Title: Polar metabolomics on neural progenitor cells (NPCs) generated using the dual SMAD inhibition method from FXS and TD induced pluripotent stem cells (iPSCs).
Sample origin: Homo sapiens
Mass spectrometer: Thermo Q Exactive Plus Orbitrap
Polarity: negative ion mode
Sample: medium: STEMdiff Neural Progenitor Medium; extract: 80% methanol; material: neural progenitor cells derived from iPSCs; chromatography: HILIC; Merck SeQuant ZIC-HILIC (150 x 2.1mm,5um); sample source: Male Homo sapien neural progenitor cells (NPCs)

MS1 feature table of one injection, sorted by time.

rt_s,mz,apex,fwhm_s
260,137.071,3.2e5,27
260,176.093,3.2e5,11
260,267.100,3.2e5,5
260,151.070,3.1e5,14
260,197.057,3.1e5,17
260,282.111,3.0e5,7
260,194.056,2.9e5,13
260,170.072,2.9e5,8
260,240.089,2.9e5,7
260,215.068,2.8e5,13
260,179.093,2.8e5,13
260,85.039,2.8e5,18
260,127.014,2.8e5,10
260,226.110,2.7e5,12
260,238.085,2.7e5,7
260,211.062,2.7e5,6
260,188.082,2.6e5,13
260,153.066,2.6e5,13
260,190.081,2.5e5,13
260,253.121,2.5e5,12
260,234.099,2.5e5,6
260,249.089,2.5e5,14
260,163.069,2.4e5,17
260,264.101,2.4e5,17
260,258.100,2.4e5,14
260,231.100,2.4e5,14
260,231.088,2.3e5,14
260,239.069,2.3e5,7
260,192.052,2.2e5,11
260,188.046,2.2e5,8
260,222.078,2.2e5,13
260,254.116,2.2e5,6
260,204.052,2.1e5,14
260,94.037,2.1e5,111
260,207.052,2.1e5,17
260,241.121,2.0e5,12
260,276.100,2.0e5,7
260,229.073,2.0e5,12
260,247.095,2.0e5,4
260,185.111,2.0e5,87
260,178.081,2.0e5,18
260,238.073,1.9e5,13
260,268.096,1.9e5,14
260,238.109,1.9e5,6
260,252.090,1.8e5,7
260,221.068,1.8e5,11
260,284.127,1.8e5,13
260,174.049,1.8e5,11
260,265.121,1.8e5,7
260,254.105,1.7e5,13
260,281.116,1.7e5,16
260,228.100,1.7e5,6
260,285.111,1.7e5,14
260,233.068,1.6e5,13
260,224.057,1.6e5,11
260,161.008,1.6e5,13
260,273.111,1.6e5,17
260,308.127,1.6e5,13
260,256.084,1.6e5,16
260,280.132,1.5e5,12
260,298.106,1.5e5,14
260,287.126,1.5e5,4
260,250.085,1.5e5,17
260,265.085,1.4e5,17
260,310.142,1.4e5,7
260,242.116,1.4e5,6
260,245.116,1.4e5,17
260,248.115,1.3e5,6
260,262.084,1.3e5,6
260,247.084,1.3e5,4
261,189.003,7.5e5,17
261,110.974,5.0e5,13
261,117.018,4.4e5,23
261,106.043,2.4e5,13
261,440.216,2.1e5,16
261,416.101,1.3e5,13
262,170.046,4.0e5,13
262,93.044,3.3e5,13
262,122.054,2.6e5,17
262,93.027,2.4e5,10
262,139.014,2.4e5,14
262,192.088,2.3e5,14
262,83.032,2.2e5,10
262,259.095,2.1e5,17
264,164.046,1.3e6,20
264,133.040,1.2e6,20
264,135.055,1.0e6,43
264,146.054,9.2e5,14
264,164.082,9.2e5,23
264,196.062,9.1e5,18
264,200.057,8.8e5,13
264,156.056,8.1e5,14
264,204.088,7.8e5,11
264,191.093,7.6e5,20
264,193.072,7.4e5,13
264,158.071,7.4e5,13
264,205.073,7.2e5,13
264,115.014,7.1e5,11
264,98.035,6.5e5,27
264,178.061,6.3e5,14
